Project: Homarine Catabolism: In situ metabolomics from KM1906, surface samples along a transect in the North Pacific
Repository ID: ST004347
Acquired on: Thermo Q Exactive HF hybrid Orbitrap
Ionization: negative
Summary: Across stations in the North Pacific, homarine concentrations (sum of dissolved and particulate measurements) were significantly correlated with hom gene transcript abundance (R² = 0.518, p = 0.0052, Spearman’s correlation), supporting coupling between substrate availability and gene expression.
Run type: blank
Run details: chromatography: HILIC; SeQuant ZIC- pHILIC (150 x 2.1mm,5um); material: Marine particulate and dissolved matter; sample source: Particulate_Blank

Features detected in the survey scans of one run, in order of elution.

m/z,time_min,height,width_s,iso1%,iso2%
61.036,13.29,4.6e4,15,-,-
114.935,13.32,7.5e4,34,-,-
250.922,13.32,6.1e4,6,-,-
283.630,13.32,4.6e4,51,-,-
120.056,13.34,1.8e5,8,-,-
131.035,13.34,1.6e5,6,-,-
90.009,13.34,8.5e4,6,-,-
133.051,13.34,7.9e4,7,-,-
162.066,13.34,6.1e4,7,-,-
144.056,13.34,6.0e4,6,-,-
173.046,13.34,4.8e4,16,-,-
177.077,13.34,4.8e4,5,-,-
227.057,13.34,4.4e4,21,-,-
174.974,13.37,8.0e4,16,-,-
162.967,13.37,4.5e4,7,-,-
235.121,13.37,4.3e4,13,-,-
258.921,13.38,4.7e4,6,-,-
212.938,13.38,4.2e4,19,-,-
63.961,13.40,4.6e4,11,-,-
72.008,13.40,4.2e4,14,-,-
121.040,13.40,4.1e4,7,-,-
136.947,13.40,3.9e4,16,-,-
288.958,13.41,4.2e4,5,-,-
121.043,13.44,4.2e4,12,-,-
151.039,13.44,4.2e4,29,-,-
173.977,13.46,4.6e4,14,-,-
107.043,13.49,1.8e5,10,-,-
109.941,13.49,1.0e5,26,-,-
189.077,13.49,1.0e5,18,-,-
99.019,13.49,8.2e4,18,-,-
187.062,13.49,7.0e4,5,-,-
212.235,13.50,1.2e5,17,-,-
188.954,13.50,5.0e4,16,-,-
95.028,13.50,4.4e4,5,-,-
74.958,13.52,4.7e4,5,-,-
62.970,13.52,4.2e4,5,-,-
61.017,13.53,2.6e5,5,-,-
122.035,13.53,1.9e5,15,-,-
107.024,13.53,1.7e5,16,-,-
66.008,13.53,1.7e5,9,-,-
134.035,13.53,1.7e5,14,-,-
110.035,13.53,1.7e5,14,-,-
171.067,13.53,1.6e5,10,-,-
108.019,13.53,1.5e5,6,-,-
138.066,13.53,1.2e5,15,-,-
175.062,13.53,1.1e5,16,-,-
149.046,13.53,1.0e5,13,-,-
121.040,13.53,1.0e5,8,-,-
69.008,13.53,9.5e4,7,-,-
125.035,13.53,9.0e4,14,-,-
212.240,13.53,8.5e4,14,-,-
146.071,13.53,8.2e4,9,-,-
173.082,13.53,7.5e4,12,-,-
111.019,13.53,7.3e4,14,-,-
116.024,13.53,7.0e4,12,-,-
172.062,13.53,6.5e4,9,-,-
202.073,13.53,5.2e4,6,-,-
108.056,13.53,5.1e4,7,-,-
123.537,13.53,4.9e4,14,-,-
133.059,13.53,4.8e4,15,-,-
72.992,13.53,4.3e4,7,-,-
198.968,13.53,4.3e4,11,-,-
120.056,13.55,2.3e5,10,-,-
211.912,13.55,1.7e5,14,-,-
105.045,13.55,1.7e5,6,-,-
130.040,13.55,1.4e5,9,-,-
198.078,13.55,6.2e4,8,-,-
94.931,13.55,5.8e4,12,-,-
114.973,13.55,4.6e4,12,-,-
135.035,13.55,4.5e4,17,-,-
212.017,13.56,9.5e4,181,-,-
180.957,13.56,5.8e4,16,-,-
157.051,13.58,1.3e5,14,-,-
339.904,13.58,7.3e4,20,-,-
93.018,13.58,5.7e4,34,-,-
258.944,13.58,5.4e4,18,-,-
68.013,13.59,2.7e5,16,-,-
82.029,13.59,2.2e5,10,-,-
136.051,13.59,1.9e5,10,-,-
81.045,13.59,1.6e5,12,-,-
124.051,13.59,9.9e4,15,-,-
137.035,13.59,9.0e4,13,-,-
250.922,13.59,7.9e4,23,-,-
67.029,13.59,7.4e4,17,-,-
184.937,13.59,6.1e4,44,-,-
129.055,13.59,5.9e4,45,-,-
138.913,13.59,5.1e4,40,-,-
68.024,13.59,4.2e4,5,-,-
174.940,13.61,2.2e5,151,-,-
186.078,13.61,1.1e5,14,-,-
250.963,13.61,4.0e4,11,-,-
174.961,13.63,3.8e4,9,-,-
112.998,13.64,4.2e4,12,-,-
91.021,13.66,2.0e5,15,-,-
139.937,13.66,6.3e4,54,-,-
238.949,13.66,6.1e4,13,-,-
251.921,13.66,4.6e4,7,-,-
116.933,13.66,3.8e4,16,-,-
214.080,13.67,3.0e5,59,-,-
145.051,13.67,2.6e5,5,-,-
92.024,13.67,2.5e5,13,-,-
148.051,13.67,2.1e5,4,-,-
163.062,13.67,1.8e5,5,-,-
131.035,13.67,1.7e5,14,-,-
133.051,13.67,1.4e5,19,-,-
114.019,13.67,6.8e4,57,-,-
61.036,13.67,5.9e4,20,-,-
162.066,13.69,8.6e4,30,-,-
144.056,13.69,7.6e4,14,-,-
96.056,13.69,7.4e4,13,-,-
148.112,13.69,7.3e4,13,-,-
228.070,13.69,6.2e4,19,-,-
72.008,13.69,5.5e4,6,-,-
119.024,13.69,4.6e4,24,-,-
157.000,13.70,8.0e4,20,-,-
173.977,13.70,6.7e4,25,-,-
288.958,13.70,5.4e4,12,-,-
300.924,13.70,4.9e4,17,-,-
61.001,13.72,2.6e5,10,-,-
212.132,13.72,8.3e4,63,-,-
207.953,13.72,8.2e4,50,-,-
115.003,13.72,6.2e4,39,-,-
199.007,13.72,5.6e4,12,-,-
316.902,13.72,4.4e4,5,-,-
63.961,13.72,4.2e4,16,-,-
166.951,13.72,4.0e4,9,-,-
82.960,13.72,3.9e4,7,-,-
171.991,13.73,3.0e5,18,-,-
262.914,13.75,3.9e4,5,-,-
227.268,13.76,7.4e4,10,-,-
194.970,13.76,5.3e4,19,-,-
187.097,13.76,4.5e4,7,-,-
367.036,13.78,2.5e5,29,-,-
206.163,13.78,5.0e4,9,-,-
263.912,13.79,5.6e4,30,-,-
163.062,13.81,1.5e5,8,-,-
111.055,13.81,1.3e5,28,-,-
212.017,13.81,1.0e5,68,-,-
177.077,13.81,7.1e4,6,-,-
111.019,13.81,6.3e4,11,-,-
134.071,13.81,5.2e4,11,-,-
135.035,13.82,4.4e4,21,-,-
264.412,13.82,3.9e4,9,-,-
66.008,13.84,1.4e5,6,-,-
124.051,13.84,1.3e5,9,-,-
90.009,13.84,7.6e4,16,-,-
220.944,13.84,6.2e4,28,-,-
172.062,13.84,5.9e4,10,-,-
72.992,13.84,4.4e4,8,-,-
162.967,13.84,4.1e4,8,-,-
94.004,13.84,4.0e4,6,-,-
65.013,13.85,2.0e5,7,-,-
68.013,13.85,1.9e5,9,-,-
92.024,13.85,1.8e5,8,-,-
272.924,13.85,6.6e4,70,-,-
198.078,13.85,5.4e4,11,-,-
214.934,13.85,5.0e4,27,-,-
145.051,13.87,2.8e5,9,-,-
82.040,13.87,1.4e5,7,-,-
123.055,13.87,1.4e5,8,-,-
108.019,13.87,1.1e5,14,-,-
99.019,13.87,5.4e4,17,-,-
123.538,13.87,3.9e4,9,-,-
96.969,13.88,7.4e4,42,-,-
212.938,13.88,5.9e4,10,-,-
87.008,13.88,5.1e4,23,-,-
311.897,13.88,4.5e4,7,-,-
222.929,13.90,6.2e4,53,-,-
141.965,13.90,5.4e4,22,-,-
230.955,13.90,5.0e4,10,-,-
227.057,13.91,4.2e4,9,-,-
227.202,13.93,4.6e4,9,-,-
368.039,13.93,4.0e4,7,-,-
148.051,13.94,2.4e5,5,-,-
131.035,13.94,1.7e5,5,-,-
147.067,13.94,1.2e5,12,-,-
325.185,13.94,7.9e4,76,-,-
149.046,13.94,7.9e4,13,-,-
173.082,13.94,7.0e4,7,-,-
144.056,13.94,6.6e4,14,-,-
158.963,13.94,4.9e4,9,-,-
283.630,13.96,4.4e4,20,-,-
212.235,13.97,1.1e5,14,-,-
94.963,13.97,1.0e5,10,-,-
203.936,13.99,5.7e4,4,-,-
94.931,13.99,5.7e4,16,-,-
112.998,13.99,4.4e4,15,-,-
258.944,14.00,5.5e4,12,-,-
250.922,14.00,4.9e4,10,-,-
194.969,14.00,4.7e4,8,-,-
180.957,14.02,6.2e4,18,-,-
164.939,14.02,5.3e4,10,-,-
182.957,14.03,5.9e4,6,-,-
143.070,14.03,3.8e4,10,-,-
339.904,14.05,5.5e4,21,-,-
95.975,14.05,4.5e4,17,-,-
258.921,14.05,4.4e4,8,-,-
195.905,14.05,4.1e4,14,-,-
193.973,14.08,9.2e4,22,-,-
150.958,14.09,1.5e5,63,-,-
